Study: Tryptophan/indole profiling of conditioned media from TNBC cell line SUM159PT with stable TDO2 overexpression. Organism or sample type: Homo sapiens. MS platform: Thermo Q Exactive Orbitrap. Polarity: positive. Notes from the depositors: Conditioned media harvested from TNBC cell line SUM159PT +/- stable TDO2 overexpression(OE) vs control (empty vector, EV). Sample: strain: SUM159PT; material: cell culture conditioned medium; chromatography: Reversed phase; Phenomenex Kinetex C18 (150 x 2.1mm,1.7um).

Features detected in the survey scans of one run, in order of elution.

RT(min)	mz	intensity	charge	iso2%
0.89	172.133	1.5e5	-	-
0.89	168.101	1.5e5	-	-
0.89	130.526	1.3e5	-	-
0.89	131.081	1.3e5	-	-
0.89	74.024	1.2e5	-	-
0.89	126.536	1.2e5	-	-
0.89	226.082	1.2e5	-	-
0.89	100.039	1.1e5	-	-
0.89	94.515	1.0e5	-	-
0.89	128.071	1.0e5	-	-
0.89	113.021	1.0e5	-	-
0.89	238.129	9.8e4	-	-
0.89	211.039	9.2e4	-	-
0.89	253.079	8.0e4	-	-
0.89	94.065	7.6e4	-	-
0.89	242.982	7.1e4	-	-
0.89	131.047	5.6e5	-	-
0.89	282.119	5.4e5	-	-
0.89	256.130	5.3e5	-	-
0.89	188.115	5.2e5	-	-
0.89	129.018	5.2e5	-	-
0.89	344.134	5.2e5	-	-
0.89	281.074	5.0e5	-	-
0.89	133.032	4.9e5	-	-
0.89	311.123	4.9e5	-	-
0.89	85.048	4.8e5	-	-
0.89	206.048	4.5e5	-	-
0.89	158.092	4.1e5	-	-
0.89	226.118	4.0e5	-	-
0.89	260.196	3.9e5	-	-
0.89	231.631	3.9e5	-	-
0.89	121.065	3.4e5	-	-
0.89	229.974	3.3e5	-	-
0.89	271.000	3.2e5	-	-
0.89	115.028	3.1e5	-	-
0.89	375.223	3.1e5	-	-
0.89	134.534	2.9e5	-	-
0.89	81.521	2.9e5	-	-
0.89	91.054	2.8e5	-	-
0.89	275.008	2.7e5	-	-
0.89	354.029	2.6e5	-	-
0.89	363.024	2.5e5	-	-
0.89	95.049	2.5e5	-	-
0.89	146.042	2.5e5	-	-
0.89	111.531	2.3e5	-	-
0.89	318.998	2.3e5	-	-
0.89	300.120	2.3e5	-	-
0.89	113.034	2.3e5	-	-
0.89	242.997	2.2e5	-	-
0.89	193.058	2.2e5	-	-
0.89	299.155	2.1e5	-	-
0.89	183.078	2.0e5	-	-
0.89	241.154	2.0e5	-	-
0.89	274.091	1.8e5	-	-
0.89	88.112	1.8e5	-	-
0.89	142.086	1.8e5	-	-
0.89	74.096	1.7e5	-	-
0.89	160.108	1.7e5	-	-
0.89	334.975	1.5e5	-	-
0.89	314.092	1.5e5	-	-
0.89	201.123	1.5e5	-	-
0.89	262.050	1.4e5	-	-
0.89	144.065	1.4e5	-	-
0.89	334.071	1.4e5	-	-
0.89	132.065	1.3e5	-	-
0.89	162.112	1.3e5	-	-
0.89	114.055	1.3e5	-	-
0.89	103.520	1.3e5	-	-
0.89	133.515	1.3e5	-	-
0.89	124.039	1.2e5	-	-
0.89	106.050	1.2e5	-	-
0.89	319.090	1.1e5	-	-
0.89	255.028	9.8e4	-	-
0.89	120.536	9.7e4	-	-
0.89	129.052	9.6e4	-	-
0.89	141.102	9.3e4	-	-
0.89	155.028	9.2e4	-	-
0.89	195.123	9.0e4	-	-
0.89	98.071	8.6e4	-	-
0.89	188.023	8.4e4	-	-
0.89	287.979	8.0e4	-	-
0.89	139.531	6.6e4	-	-
0.90	233.982	4.9e5	-	-
0.90	141.959	4.5e5	-	-
0.90	70.013	2.3e5	-	-
0.90	170.976	1.7e5	-	-
0.90	236.113	1.4e5	-	-
0.90	159.028	1.4e5	-	-
0.90	420.179	1.4e5	-	-
0.90	260.972	1.1e5	-	-
0.90	335.977	1.1e5	-	-
0.90	195.061	8.6e4	-	-
0.90	205.987	7.3e4	-	-
0.90	100.023	6.8e4	-	-
0.90	295.060	6.0e4	-	-
0.90	283.263	4.5e4	-	-
0.90	179.013	4.3e4	-	-
0.90	159.014	4.1e4	-	-
0.90	177.024	3.8e4	-	-
0.91	174.034	1.5e5	-	-
0.91	156.023	1.4e5	-	-
0.91	174.014	1.1e5	-	-
0.91	236.998	1.0e5	-	-
0.91	73.065	6.7e4	-	-
0.91	177.051	4.6e4	-	-
0.91	138.066	4.3e5	-	-
0.91	180.077	3.4e5	-	-
0.91	174.124	3.1e5	-	-
0.91	135.003	3.0e5	-	-
0.91	87.044	2.8e5	-	-
0.91	202.029	1.5e5	-	-
0.91	99.055	1.3e5	-	-
0.91	107.040	1.0e5	-	-
0.91	334.160	9.7e4	-	-
0.91	365.105	5.3e4	-	-
0.91	252.120	4.4e4	-	-
0.91	127.075	4.1e4	-	-
0.92	245.628	4.1e5	-	-
0.92	181.053	2.2e5	-	-
0.92	205.064	2.1e5	-	-
0.92	366.133	1.3e5	-	-
0.92	191.055	9.7e4	-	-
0.92	220.070	9.5e4	-	-
0.92	99.014	7.8e4	-	-
0.92	213.037	6.0e4	-	-
0.92	143.034	5.1e4	-	-
0.92	89.071	3.6e4	-	-
0.92	155.993	2.7e4	-	-
0.93	354.078	3.9e4	-	-
0.93	82.945	2.5e4	-	-
0.94	420.208	2.4e5	-	-
0.94	158.081	2.0e5	-	-
0.94	261.112	1.2e5	3	-
0.94	80.948	7.2e4	-	-
0.94	391.164	6.4e4	-	-
0.94	176.092	3.9e4	-	-
0.94	241.980	1.9e4	-	-
0.94	79.018	5.1e5	-	-
0.94	129.102	1.2e5	-	-
0.94	142.948	5.7e4	-	-
0.94	112.062	2.8e4	-	-
0.94	171.062	2.6e4	-	-
0.94	99.080	2.6e4	-	-
0.94	151.075	2.5e4	-	-
0.94	116.972	2.5e4	-	-
0.94	140.962	2.2e4	-	-
0.94	217.104	2.0e4	-	-
0.94	112.076	1.8e4	-	-
0.94	90.091	1.8e4	-	-
0.95	170.093	3.8e5	-	-
0.95	174.124	2.1e5	-	-
0.95	102.535	1.5e5	-	-
0.95	110.522	1.2e5	-	-
0.95	99.014	1.1e5	-	-
0.95	194.117	9.7e4	-	-
0.96	162.998	4.6e5	-	-
0.96	122.547	3.6e5	-	-
0.96	262.038	3.0e5	1	-
0.96	198.007	2.3e5	-	-
0.96	255.006	1.2e5	-	-
0.96	383.695	7.0e4	2	-
0.96	239.034	5.8e4	-	-
0.96	181.009	4.5e4	-	-
0.96	94.547	4.5e4	-	-
0.96	188.997	3.6e4	-	-
0.96	198.972	2.9e4	-	-
0.96	195.099	2.1e4	-	-
0.96	324.216	1.7e4	-	-
0.97	207.008	5.3e4	-	-
0.97	184.980	5.0e4	-	-
0.97	73.028	4.3e4	-	-
0.97	284.019	4.2e4	-	-
0.97	157.086	2.3e4	-	-
0.97	71.029	2.1e4	-	-
0.97	104.071	1.9e5	-	-
0.97	404.094	9.7e4	-	-
0.97	263.105	7.7e4	-	-
0.98	294.154	5.1e5	1	-
0.98	111.039	3.6e5	-	-
0.98	261.144	3.2e5	-	-
0.98	276.144	1.5e5	-	-
0.98	229.118	5.6e5	1	-
0.98	201.087	4.3e5	-	-
0.98	368.192	2.0e5	-	-
0.98	183.113	8.8e4	-	-
0.98	136.092	8.6e4	-	-
0.98	176.116	8.3e4	-	-
0.98	223.069	7.5e4	-	-
0.98	158.092	5.1e4	-	-
0.98	113.107	4.9e4	-	-
0.98	156.102	3.4e4	-	-
0.98	85.040	3.3e4	-	-
0.98	227.200	2.4e4	-	-
0.98	125.060	1.6e4	-	-
0.99	88.039	4.0e5	-	-
0.99	144.605	1.4e5	-	-
0.99	425.211	1.3e5	-	-
0.99	154.047	8.5e4	-	-
0.99	294.057	7.0e4	-	-
0.99	124.039	5.8e4	-	-
